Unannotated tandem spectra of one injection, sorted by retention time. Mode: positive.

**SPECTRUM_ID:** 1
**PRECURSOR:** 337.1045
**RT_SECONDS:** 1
# m/z (Th)|Height
294.9177|1.000
312.9295|0.687
337.1049|0.365
276.9069|0.322
308.9070|0.277
295.9156|0.227
290.8994|0.198
313.9271|0.141
296.9137|0.129
272.8896|0.099
278.9026|0.098
299.8985|0.093
277.9066|0.091
288.8883|0.090
331.2135|0.077
314.9238|0.071
317.9347|0.069
309.9073|0.066
END

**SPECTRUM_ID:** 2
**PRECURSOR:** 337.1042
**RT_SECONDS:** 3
# m/z (Th)|Height
294.9178|1.000
312.9297|0.724
290.8978|0.285
337.1046|0.234
308.9075|0.184
317.9339|0.179
296.9146|0.175
276.9061|0.153
295.9196|0.146
299.9051|0.129
313.9290|0.115
272.8896|0.088
314.9271|0.079
292.9073|0.070
269.9197|0.066
297.9228|0.062
258.8956|0.059
326.9282|0.056
END

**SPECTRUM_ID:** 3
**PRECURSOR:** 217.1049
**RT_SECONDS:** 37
# m/z (Th)|Height
200.9451|1.000
105.0341|0.481
176.9361|0.458
191.9427|0.423
158.9292|0.385
198.9312|0.383
142.1227|0.302
194.9453|0.302
84.9601|0.252
217.1048|0.235
193.9487|0.231
170.9626|0.229
130.9337|0.194
197.0135|0.173
212.9188|0.163
215.0246|0.148
END

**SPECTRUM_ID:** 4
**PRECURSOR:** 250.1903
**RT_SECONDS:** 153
# m/z (Th)|Height
234.9510|1.000
200.9468|0.197
198.9294|0.144
172.9673|0.132
216.9388|0.114
116.1072|0.104
174.9843|0.075
191.9447|0.058
230.9280|0.053
173.9314|0.050
209.9500|0.045
182.9341|0.043
84.0820|0.042
184.9653|0.042
84.9629|0.041
123.1181|0.038
201.9481|0.038
138.9645|0.035
END

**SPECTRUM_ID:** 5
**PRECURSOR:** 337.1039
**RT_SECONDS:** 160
# m/z (Th)|Height
294.9187|1.000
312.9266|0.600
308.9081|0.338
337.1043|0.221
313.9305|0.198
290.9002|0.183
276.9075|0.183
272.8881|0.113
296.9226|0.104
269.9167|0.099
258.8989|0.099
295.9176|0.090
299.9029|0.087
314.9210|0.079
306.9006|0.077
286.9271|0.074
310.9036|0.070
297.8968|0.058
END

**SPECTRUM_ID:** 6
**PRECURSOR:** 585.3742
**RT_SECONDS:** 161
# m/z (Th)|Height
585.3743|1.000
202.1068|0.457
102.0920|0.306
123.1160|0.096
203.1106|0.075
302.1926|0.071
284.1851|0.070
184.1707|0.069
558.0175|0.059
385.2671|0.047
228.1238|0.046
402.2072|0.041
145.0518|0.038
472.8097|0.034
128.1089|0.033
302.1654|0.028
475.9860|0.026
285.1873|0.025
END

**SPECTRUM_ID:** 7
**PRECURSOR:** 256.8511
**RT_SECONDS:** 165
# m/z (Th)|Height
234.9513|1.000
102.0921|0.378
252.9576|0.335
145.0486|0.156
216.9392|0.146
123.1168|0.141
202.1074|0.123
198.9301|0.094
236.9481|0.094
84.0821|0.079
235.9483|0.073
81.0719|0.073
248.9394|0.068
230.9274|0.068
176.9367|0.061
253.9553|0.055
254.9561|0.055
212.9174|0.051
END

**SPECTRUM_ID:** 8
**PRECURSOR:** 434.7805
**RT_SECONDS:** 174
# m/z (Th)|Height
202.1077|1.000
102.0917|0.469
378.8716|0.297
145.0494|0.253
368.8804|0.245
396.8837|0.183
123.1159|0.168
284.1872|0.144
203.1113|0.138
386.8921|0.131
414.8523|0.118
432.8590|0.112
128.1079|0.106
324.2184|0.101
334.7271|0.094
415.8521|0.068
322.8890|0.066
396.8527|0.061
END

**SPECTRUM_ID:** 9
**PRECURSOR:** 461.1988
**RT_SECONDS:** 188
# m/z (Th)|Height
461.1979|1.000
459.1821|0.305
446.8627|0.053
459.1406|0.048
428.8517|0.039
359.8752|0.037
129.1014|0.031
350.8771|0.030
329.8802|0.029
213.0717|0.025
334.8629|0.024
299.9049|0.023
END

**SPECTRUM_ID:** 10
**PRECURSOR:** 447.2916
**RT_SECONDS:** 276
# m/z (Th)|Height
447.2934|1.000
262.9195|0.116
428.8583|0.083
368.8864|0.068
124.1161|0.048
359.2510|0.043
445.2724|0.041
369.8887|0.041
386.8954|0.035
350.8861|0.031
359.8693|0.030
308.9062|0.030
351.8601|0.028
END

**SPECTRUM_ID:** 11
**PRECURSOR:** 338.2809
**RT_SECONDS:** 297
# m/z (Th)|Height
338.2804|1.000
226.1546|0.547
166.1331|0.082
142.0859|0.078
227.1584|0.069
294.9174|0.068
154.1347|0.052
125.1076|0.050
312.9277|0.039
308.9078|0.039
276.9052|0.035
153.1260|0.033
116.0702|0.020
END

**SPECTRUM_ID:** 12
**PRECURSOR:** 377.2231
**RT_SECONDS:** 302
# m/z (Th)|Height
377.2197|1.000
308.9073|0.140
356.8876|0.091
375.2007|0.087
290.8948|0.068
123.1169|0.065
329.1273|0.063
284.1876|0.062
326.9166|0.052
309.9071|0.048
84.0801|0.042
329.8952|0.042
END

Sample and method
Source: Mus musculus
Mass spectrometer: impact
Preparation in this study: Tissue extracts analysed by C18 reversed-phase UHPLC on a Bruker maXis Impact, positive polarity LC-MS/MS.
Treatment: GBS colonization
Method: C18 RP-UHPLC positive maXis Impact
Material: cervix
